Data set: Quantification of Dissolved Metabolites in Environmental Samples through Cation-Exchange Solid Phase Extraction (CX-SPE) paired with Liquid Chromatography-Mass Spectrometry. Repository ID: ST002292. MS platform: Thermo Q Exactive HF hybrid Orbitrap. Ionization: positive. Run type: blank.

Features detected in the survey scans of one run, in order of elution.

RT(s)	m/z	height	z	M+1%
599	469.705	3.6e4	-	-
599	107.050	3.0e4	-	-
599	403.594	2.3e4	-	-
599	175.108	2.1e4	-	-
599	275.277	2.0e4	-	-
599	135.044	1.8e4	-	-
599	244.118	1.7e4	-	-
599	563.079	1.7e4	-	-
599	313.996	1.5e4	-	-
599	174.112	1.5e4	-	-
599	84.058	1.5e4	-	-
599	185.129	1.4e4	-	-
600	64.017	1.2e5	-	-
600	133.063	2.6e4	-	-
600	340.041	2.0e4	-	-
602	452.322	1.7e4	-	-
603	227.291	1.7e4	-	-
603	100.040	1.6e4	-	-
605	257.152	3.3e4	-	-
605	128.057	2.1e4	-	-
606	352.047	3.8e4	-	-
606	202.180	2.1e4	-	-
606	229.199	1.7e4	-	-
606	245.113	1.7e4	-	-
606	198.149	1.6e4	-	-
606	143.154	1.5e4	-	-
606	489.991	1.5e4	-	-
606	275.991	4.9e4	-	-
606	261.121	1.7e4	-	-
606	250.178	1.5e4	-	-
606	179.118	1.5e4	-	-
606	398.000	1.5e4	-	-
606	429.699	1.4e4	-	-
607	127.074	7.6e4	-	-
607	487.079	3.3e4	-	-
607	97.051	2.6e4	-	-
607	122.060	2.2e4	-	-
607	350.612	2.0e4	-	-
607	106.066	1.9e4	-	-
607	85.051	1.8e4	-	-
608	96.056	6.8e4	-	-
608	112.062	5.9e4	-	-
608	348.134	2.1e4	-	-
608	266.173	2.0e4	-	-
608	136.076	1.7e4	-	-
608	141.102	1.4e4	-	-
608	154.086	1.4e4	-	-
609	120.056	3.7e4	-	-
609	134.097	2.3e4	-	-
609	120.081	2.1e4	-	-
609	84.081	1.9e4	-	-
609	180.109	1.8e4	-	-
609	109.102	1.7e4	-	-
609	222.113	1.6e4	-	-
609	411.260	1.6e4	-	-
609	156.102	1.5e4	-	-
609	129.139	1.5e4	-	-
609	135.067	1.4e4	-	-
610	136.022	6.4e4	-	-
610	120.066	5.3e4	-	-
610	106.053	4.6e4	-	-
610	358.162	2.8e4	-	-
610	148.112	2.4e4	-	-
610	108.045	2.0e4	-	-
610	293.039	1.6e4	-	-
610	304.176	1.4e4	-	-
611	539.227	7.5e4	-	-
611	351.991	2.6e4	-	-
611	70.041	2.4e4	-	-
611	85.040	1.8e4	-	-
611	188.128	1.5e4	-	-
611	335.158	1.5e4	-	-
611	505.221	1.5e4	-	-
611	448.165	1.4e4	-	-
612	213.094	1.0e5	-	-
612	98.097	2.6e4	-	-
612	158.118	1.9e4	-	-
612	163.123	1.7e4	-	-
612	103.095	1.5e4	-	-
612	111.081	1.5e4	-	-
612	215.088	1.5e4	-	-
612	89.060	1.4e4	-	-
613	97.065	1.7e4	-	-
613	409.674	1.7e4	-	-
613	226.211	1.6e4	-	-
613	61.042	1.6e4	-	-
614	298.176	2.0e4	-	-
614	490.710	1.8e4	-	-
614	227.288	1.7e4	-	-
614	158.096	1.7e4	-	-
615	106.053	4.8e4	-	-
615	576.194	2.2e4	-	-
615	421.173	1.8e4	-	-
615	184.170	1.7e4	-	-
615	195.113	1.5e4	-	-
615	161.096	1.4e4	-	-
616	129.041	3.4e4	-	-
617	470.206	1.6e4	-	-
617	398.125	1.4e4	-	-
618	415.132	2.6e4	-	-
618	170.118	2.5e4	-	-
618	88.022	1.9e4	-	-
618	443.057	1.8e4	-	-
618	261.121	1.4e4	-	-
619	174.011	9.7e4	-	-
619	213.094	9.1e4	-	-
619	385.099	5.1e4	-	-
619	596.187	2.6e4	-	-
619	171.074	1.8e4	-	-
619	129.139	1.7e4	-	-
619	360.150	1.5e4	-	-
620	678.996	1.9e4	-	-
620	198.186	1.5e4	-	-
620	574.205	1.4e4	-	-
621	152.029	6.7e4	-	-
621	144.102	4.7e4	-	-
621	108.081	1.9e4	-	-
621	505.221	1.5e4	-	-
621	151.050	1.4e4	-	-
622	353.042	2.7e4	-	-
622	540.230	2.3e4	-	-
622	217.089	1.9e4	-	-
622	448.692	1.8e4	-	-
622	150.113	1.6e4	-	-
623	152.071	1.8e4	-	-
623	186.222	1.7e4	-	-
623	475.705	4.5e4	-	-
623	140.057	2.7e4	-	-
623	397.398	1.6e4	-	-
623	198.149	1.5e4	-	-
624	89.035	1.4e4	-	-
625	315.301	1.4e4	-	-
626	161.092	1.0e5	-	-
626	180.160	2.8e4	-	-
626	227.139	1.6e4	-	-
626	162.113	1.5e4	-	-
627	166.975	9.0e4	-	-
627	133.063	2.2e4	-	-
627	379.592	1.9e4	-	-
627	210.113	1.5e4	-	-
628	361.603	2.1e4	-	-
628	369.102	2.0e4	-	-
628	229.199	1.9e4	-	-
628	489.991	1.4e4	-	-
628	135.055	1.4e4	-	-
629	118.117	1.4e4	-	-
629	67.030	1.4e4	-	-
629	615.262	1.4e4	-	-
630	106.053	4.7e4	-	-
630	398.000	1.8e4	-	-
631	144.081	1.7e4	-	-
631	84.081	1.6e4	-	-
632	407.050	1.8e4	-	-
633	143.118	1.2e5	-	-
633	170.093	1.2e5	-	-
633	181.109	1.1e5	-	-
633	178.109	1.1e5	-	-
633	152.082	1.0e5	-	-
633	141.102	1.0e5	-	-
633	412.390	1.0e5	-	-
633	195.124	1.0e5	-	-
633	149.082	1.0e5	-	-
633	123.092	9.5e4	-	-
633	190.109	9.3e4	-	-
633	138.066	9.3e4	-	-
633	148.087	9.2e4	-	-
633	177.114	9.2e4	-	-
633	139.087	8.8e4	-	-
633	141.114	8.6e4	-	-
633	144.077	8.4e4	-	-
633	323.057	8.3e4	-	-
633	157.097	8.2e4	-	-
633	86.072	8.2e4	-	-
633	153.077	8.0e4	-	-
633	160.108	7.4e4	-	-
633	143.082	7.2e4	-	-
633	175.098	6.9e4	-	-
633	89.035	6.8e4	-	-
633	108.056	6.7e4	-	-
633	153.102	6.6e4	-	-
633	180.113	6.4e4	-	-
633	159.113	6.3e4	-	-
633	189.114	6.2e4	-	-
633	141.066	5.9e4	-	-
633	204.124	5.9e4	-	-
633	176.093	5.6e4	-	-
633	195.088	5.6e4	-	-
633	156.991	5.4e4	-	-
633	314.018	5.1e4	-	-
633	155.082	5.0e4	-	-
633	174.087	4.7e4	-	-
633	239.149	4.5e4	-	-
633	134.071	4.3e4	-	-
633	162.103	4.3e4	-	-
633	180.109	4.1e4	-	-
633	146.118	4.1e4	-	-
633	169.097	4.1e4	-	-
633	92.071	4.0e4	-	-
633	135.067	4.0e4	-	-
633	216.124	4.0e4	-	-
